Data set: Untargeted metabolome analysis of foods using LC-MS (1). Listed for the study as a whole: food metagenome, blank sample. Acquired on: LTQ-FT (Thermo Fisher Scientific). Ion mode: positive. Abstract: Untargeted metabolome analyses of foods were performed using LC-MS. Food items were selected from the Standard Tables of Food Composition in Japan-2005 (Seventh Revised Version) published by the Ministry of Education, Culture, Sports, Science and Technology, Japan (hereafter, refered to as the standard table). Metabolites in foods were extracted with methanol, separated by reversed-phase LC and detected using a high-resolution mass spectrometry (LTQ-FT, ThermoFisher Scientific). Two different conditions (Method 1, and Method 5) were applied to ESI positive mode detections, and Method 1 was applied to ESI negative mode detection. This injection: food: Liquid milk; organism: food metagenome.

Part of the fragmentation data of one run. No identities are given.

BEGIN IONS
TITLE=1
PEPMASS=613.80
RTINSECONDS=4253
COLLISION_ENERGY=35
574.631 100
535.098 67
402.035 67
596.163 33
539.629 31
567.228 25
429.425 20
241.773 20
309.295 18
460.471 17
591.552 11
END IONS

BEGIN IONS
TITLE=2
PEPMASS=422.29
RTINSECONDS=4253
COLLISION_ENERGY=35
337.123 100
387.057 80
405.138 72
185.139 54
267.019 49
391.124 44
261.196 43
381.106 41
294.834 41
311.230 39
271.120 37
361.135 36
245.246 34
373.451 33
283.228 28
355.228 27
257.160 27
253.107 26
394.868 25
247.158 24
182.994 23
333.323 23
207.147 20
309.035 19
268.932 19
212.191 15
229.110 15
369.199 13
408.107 13
205.090 11
265.249 10
241.069 10
307.258 10
343.354 10
145.104 8
169.140 8
END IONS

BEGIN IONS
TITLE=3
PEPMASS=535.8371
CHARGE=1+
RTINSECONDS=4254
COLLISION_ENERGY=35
519.224 100
520.461 81
489.371 79
498.856 65
342.059 53
354.927 52
495.003 50
517.076 48
427.221 40
395.685 28
486.131 14
END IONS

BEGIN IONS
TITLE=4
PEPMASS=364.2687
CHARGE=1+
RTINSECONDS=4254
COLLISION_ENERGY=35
347.137 100
345.947 56
305.250 56
297.330 23
203.085 20
320.026 20
315.190 18
328.171 12
255.190 12
355.283 11
320.722 10
262.181 9
246.124 8
146.980 8
168.944 8
197.192 7
328.944 7
260.184 6
238.032 5
132.905 3
119.134 3
137.107 3
326.126 3
318.021 2
293.362 2
127.038 2
181.216 2
140.126 2
240.929 1
167.053 1
END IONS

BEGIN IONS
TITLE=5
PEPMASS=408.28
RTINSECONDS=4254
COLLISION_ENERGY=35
355.198 100
359.047 91
390.379 72
366.196 53
367.295 48
141.130 43
121.147 42
372.990 37
228.876 36
337.336 33
362.196 31
356.209 29
391.244 27
364.321 24
392.905 24
269.100 19
282.969 18
END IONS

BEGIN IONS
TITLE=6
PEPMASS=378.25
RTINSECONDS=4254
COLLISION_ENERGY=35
360.099 100
227.263 43
340.296 33
107.095 26
342.909 25
319.861 17
200.016 16
289.351 15
203.217 13
361.088 12
328.854 12
348.154 11
244.308 10
175.112 10
179.041 10
342.151 10
254.723 9
123.082 7
308.307 7
END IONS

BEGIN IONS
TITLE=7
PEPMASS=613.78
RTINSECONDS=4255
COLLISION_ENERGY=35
595.319 100
269.066 53
372.807 52
555.176 48
584.172 40
577.256 34
508.988 34
407.339 30
528.849 28
424.467 27
401.672 17
442.209 16
578.115 16
431.975 15
510.163 14
395.138 13
241.792 13
469.909 13
491.808 11
483.870 10
END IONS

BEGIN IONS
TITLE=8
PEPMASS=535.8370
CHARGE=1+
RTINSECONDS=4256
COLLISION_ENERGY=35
344.297 100
519.003 56
312.019 51
468.366 44
490.319 43
394.305 22
503.725 19
END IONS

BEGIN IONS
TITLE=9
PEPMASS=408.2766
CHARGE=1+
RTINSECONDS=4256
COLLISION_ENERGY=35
318.734 100
390.373 83
323.383 34
359.162 28
337.259 23
363.052 18
341.309 17
394.320 16
286.703 13
201.148 12
372.825 11
363.853 11
229.199 7
179.014 6
215.042 6
327.124 6
245.245 5
171.183 5
END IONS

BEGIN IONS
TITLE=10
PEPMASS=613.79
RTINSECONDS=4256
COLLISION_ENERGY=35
578.281 100
509.085 56
572.612 50
516.293 49
567.932 47
541.019 42
441.245 40
451.287 37
369.442 31
294.795 30
595.139 29
595.997 25
477.201 18
219.945 13
585.545 12
560.193 11
517.394 10
453.264 10
252.755 9
END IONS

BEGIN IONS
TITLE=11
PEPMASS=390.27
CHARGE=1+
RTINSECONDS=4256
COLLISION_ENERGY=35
341.337 100
355.119 53
372.180 30
372.987 28
359.281 19
348.823 11
277.033 6
330.323 6
291.225 5
344.272 5
306.234 4
180.140 4
289.084 3
198.965 3
284.697 3
337.321 3
267.936 2
312.764 2
355.749 2
243.167 2
162.125 2
151.049 2
257.136 2
327.196 2
288.048 1
348.148 1
139.157 1
323.265 1
278.287 1
283.979 1
339.168 1
314.390 1
124.912 1
310.308 1
END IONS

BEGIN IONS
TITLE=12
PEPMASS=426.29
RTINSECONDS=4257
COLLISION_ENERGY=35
292.058 100
164.055 95
373.125 83
408.359 75
337.197 70
391.259 64
376.987 51
281.012 37
269.257 30
364.417 28
366.375 28
380.167 28
385.282 24
409.141 23
205.059 21
263.186 18
229.258 18
383.280 18
352.385 18
235.856 17
339.348 14
237.140 13
END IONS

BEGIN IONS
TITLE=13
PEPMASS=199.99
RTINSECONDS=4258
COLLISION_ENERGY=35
158.865 100
178.972 1
182.128 1
END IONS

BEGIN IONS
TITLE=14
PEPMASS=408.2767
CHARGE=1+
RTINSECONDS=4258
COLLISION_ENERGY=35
318.964 100
253.121 35
390.412 29
169.063 27
341.337 23
391.392 21
317.738 21
367.979 20
229.112 15
201.076 14
323.317 12
171.111 10
196.942 9
175.137 9
376.199 8
337.190 8
346.816 7
137.047 7
362.310 5
END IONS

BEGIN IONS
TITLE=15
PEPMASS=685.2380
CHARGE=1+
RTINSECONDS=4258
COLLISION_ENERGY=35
665.482 100
683.194 74
646.886 69
527.582 64
361.252 62
478.118 59
630.819 57
290.083 55
565.577 26
625.107 24
END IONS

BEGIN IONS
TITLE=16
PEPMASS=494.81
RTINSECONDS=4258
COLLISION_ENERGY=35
453.902 100
471.470 8
477.186 6
362.154 5
476.251 4
485.910 4
338.953 4
268.895 3
341.410 3
427.417 3
405.235 2
378.849 2
211.251 2
458.822 1
458.116 1
156.830 1
END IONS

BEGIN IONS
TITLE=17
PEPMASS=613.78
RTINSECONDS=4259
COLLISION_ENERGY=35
463.105 100
595.194 85
END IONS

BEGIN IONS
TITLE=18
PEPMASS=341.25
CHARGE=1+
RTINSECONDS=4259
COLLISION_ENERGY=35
305.306 100
163.107 80
135.162 71
299.247 65
169.028 46
325.225 45
247.162 40
120.951 39
237.006 30
121.933 28
203.073 23
179.171 21
257.020 20
181.233 20
283.313 20
227.002 16
END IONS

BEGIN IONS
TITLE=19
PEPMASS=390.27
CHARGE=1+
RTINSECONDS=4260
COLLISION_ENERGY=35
341.280 100
355.099 83
373.113 39
359.279 17
372.250 13
346.236 5
290.836 4
168.981 4
227.236 4
177.092 3
313.062 3
258.845 3
199.105 2
299.064 2
309.226 2
147.110 2
327.245 2
337.381 2
334.101 2
347.335 2
171.219 2
349.335 1
188.775 1
239.250 1
150.930 1
END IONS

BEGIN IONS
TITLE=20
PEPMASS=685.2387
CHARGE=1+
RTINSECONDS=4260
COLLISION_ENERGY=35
639.595 100
666.606 85
667.281 74
342.861 72
630.790 64
351.272 52
END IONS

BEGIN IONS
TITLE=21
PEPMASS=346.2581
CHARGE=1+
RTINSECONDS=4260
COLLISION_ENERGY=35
328.336 100
275.291 74
329.257 55
297.218 37
235.037 34
311.218 33
279.227 30
241.135 30
315.391 27
197.151 26
177.058 22
336.879 22
223.096 15
265.227 15
257.131 13
249.177 10
112.848 10
191.201 9
179.021 9
276.034 8
314.691 7
147.063 7
312.024 7
149.177 6
227.289 6
215.117 6
268.076 6
135.070 5
282.955 5
211.262 5
258.936 5
169.031 5
253.307 5
229.054 4
261.198 4
309.123 4
END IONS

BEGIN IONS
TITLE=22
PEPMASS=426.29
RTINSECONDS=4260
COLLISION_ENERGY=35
408.147 100
390.162 75
385.098 36
390.956 32
357.179 24
340.905 20
409.150 19
268.918 18
280.984 15
END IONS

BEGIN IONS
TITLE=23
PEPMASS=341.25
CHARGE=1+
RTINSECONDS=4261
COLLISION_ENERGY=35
323.251 100
305.191 9
225.056 4
299.917 3
135.099 3
310.924 3
247.164 2
156.870 1
283.135 1
203.200 1
191.091 1
277.188 1
155.099 1
256.814 1
187.029 1
END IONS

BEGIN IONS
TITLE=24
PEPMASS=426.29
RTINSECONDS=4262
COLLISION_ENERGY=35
380.200 100
407.901 100
366.338 50
384.979 45
408.923 45
397.451 45
139.036 29
391.444 28
264.262 24
326.261 22
368.069 22
123.083 20
237.268 19
297.289 19
262.920 17
300.962 17
215.076 16
369.395 15
295.347 14
365.326 13
353.025 12
264.961 10
229.036 9
END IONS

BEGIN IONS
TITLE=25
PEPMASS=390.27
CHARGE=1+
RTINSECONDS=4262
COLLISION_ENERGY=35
341.384 100
355.239 78
373.273 26
309.809 14
359.399 10
297.314 9
280.152 7
224.257 7
302.166 6
348.947 6
354.144 5
337.243 5
200.934 5
285.221 4
346.730 4
231.136 4
136.850 4
148.843 4
344.073 4
371.695 3
284.066 3
196.887 3
331.058 3
381.786 3
312.119 3
296.345 2
276.278 2
311.094 2
204.209 1
END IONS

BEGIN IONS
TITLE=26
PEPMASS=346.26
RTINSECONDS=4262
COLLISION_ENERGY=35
275.247 100
328.237 42
293.264 29
329.304 21
237.180 16
310.782 15
255.164 11
223.063 10
253.105 10
136.862 10
279.254 8
227.106 8
235.232 8
247.124 8
169.115 7
177.189 7
322.161 7
267.140 5
193.179 5
206.808 5
147.150 5
151.110 5
140.912 5
301.209 4
240.819 4
165.087 4
172.979 4
249.184 4
269.707 4
209.122 4
189.119 4
150.053 3
128.998 3
163.127 3
202.987 3
286.279 3
END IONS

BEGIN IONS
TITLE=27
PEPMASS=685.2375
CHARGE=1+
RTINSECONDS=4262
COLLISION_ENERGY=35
639.630 100
641.203 86
666.830 79
611.892 55
543.234 54
582.301 38
673.225 37
491.456 33
479.109 31
473.490 29
671.882 25
END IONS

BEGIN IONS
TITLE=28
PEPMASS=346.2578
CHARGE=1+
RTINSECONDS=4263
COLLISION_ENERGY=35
328.191 100
293.173 74
275.240 62
241.023 54
297.226 37
279.219 25
329.078 23
209.233 18
235.028 17
223.270 16
281.836 13
305.282 12
255.059 11
253.112 11
165.065 11
189.109 10
119.139 10
260.842 9
198.977 9
269.217 9
141.103 9
227.052 8
205.179 8
237.199 8
169.043 8
311.241 7
317.971 7
221.145 7
266.292 7
217.275 6
299.771 5
128.989 5
225.202 5
271.880 5
127.091 5
257.123 4
END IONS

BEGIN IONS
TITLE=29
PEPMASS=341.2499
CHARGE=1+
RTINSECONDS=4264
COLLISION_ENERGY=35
323.327 100
305.206 5
299.102 4
182.919 3
147.059 3
157.061 2
245.121 2
332.379 2
241.173 2
132.935 1
149.120 1
225.023 1
282.074 1
195.007 1
294.912 1
END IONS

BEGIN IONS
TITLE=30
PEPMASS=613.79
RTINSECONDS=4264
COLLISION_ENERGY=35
596.435 100
577.328 48
315.119 39
554.154 29
END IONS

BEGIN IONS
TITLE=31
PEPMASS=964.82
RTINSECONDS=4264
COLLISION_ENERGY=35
908.317 100
371.184 49
400.395 45
END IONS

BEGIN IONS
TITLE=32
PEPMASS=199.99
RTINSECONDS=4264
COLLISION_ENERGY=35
158.915 100
182.001 7
191.204 6
170.191 3
96.906 3
110.952 3
87.048 2
125.128 2
123.167 2
121.963 1
END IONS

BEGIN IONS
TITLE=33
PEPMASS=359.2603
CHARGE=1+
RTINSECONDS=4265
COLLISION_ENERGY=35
341.336 100
251.161 18
323.311 11
265.218 7
247.128 6
342.123 4
205.262 4
312.698 4
227.958 3
246.298 3
241.101 2
279.310 2
224.752 2
295.043 2
288.952 2
125.005 2
174.935 2
133.015 1
327.973 1
287.065 1
END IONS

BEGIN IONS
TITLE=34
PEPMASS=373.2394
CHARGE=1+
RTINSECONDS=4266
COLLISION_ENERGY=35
355.267 100
356.081 11
326.902 10
337.109 10
279.302 9
239.049 7
256.955 7
338.285 6
350.007 6
221.193 6
160.956 6
339.688 6
342.354 5
159.037 4
323.888 4
147.122 3
282.695 3
187.218 2
207.019 2
269.288 2
287.234 2
173.063 2
200.943 2
263.170 1
157.004 1
128.899 1
230.996 1
310.256 1
259.173 1
164.963 1
END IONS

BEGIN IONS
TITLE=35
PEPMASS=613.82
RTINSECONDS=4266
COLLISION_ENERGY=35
596.766 100
595.074 53
507.300 39
END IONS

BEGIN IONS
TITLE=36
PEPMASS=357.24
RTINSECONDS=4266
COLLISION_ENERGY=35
339.230 100
315.845 6
245.250 5
311.238 4
321.196 3
265.103 3
258.137 2
243.761 2
121.135 2
123.037 2
227.060 2
135.034 2
329.149 1
119.078 1
193.010 1
229.239 1
189.202 1
149.122 1
END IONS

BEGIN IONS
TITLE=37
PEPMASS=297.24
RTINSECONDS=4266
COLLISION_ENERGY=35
279.185 100
261.201 9
169.090 5
288.134 5
197.203 4
280.965 4
265.276 3
252.942 3
133.088 3
274.944 3
149.022 2
245.123 2
180.847 2
170.830 2
110.885 2
223.131 1
105.132 1
268.967 1
153.176 1
248.910 1
END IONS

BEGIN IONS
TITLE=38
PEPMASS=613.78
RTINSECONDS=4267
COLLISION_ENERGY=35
596.516 100
302.321 35
458.352 29
452.379 24
384.374 23
436.995 20
235.220 19
513.153 18
579.152 11
END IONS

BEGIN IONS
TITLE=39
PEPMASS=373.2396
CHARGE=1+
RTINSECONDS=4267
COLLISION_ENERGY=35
355.257 100
337.247 26
279.170 15
281.190 7
333.086 6
327.395 6
243.176 5
215.061 4
309.310 4
363.662 4
274.301 3
250.927 3
307.990 3
173.066 3
219.868 3
209.123 2
283.322 2
282.350 2
266.903 2
291.209 2
228.935 2
359.337 2
355.970 2
352.150 2
312.714 2
169.143 2
345.239 1
317.111 1
306.722 1
267.851 1
210.850 1
329.253 1
END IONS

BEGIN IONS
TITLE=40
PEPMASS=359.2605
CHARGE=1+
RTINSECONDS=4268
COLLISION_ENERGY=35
341.181 100
324.192 18
139.154 11
323.235 8
339.218 6
267.165 5
318.000 4
142.831 4
265.209 3
341.783 2
END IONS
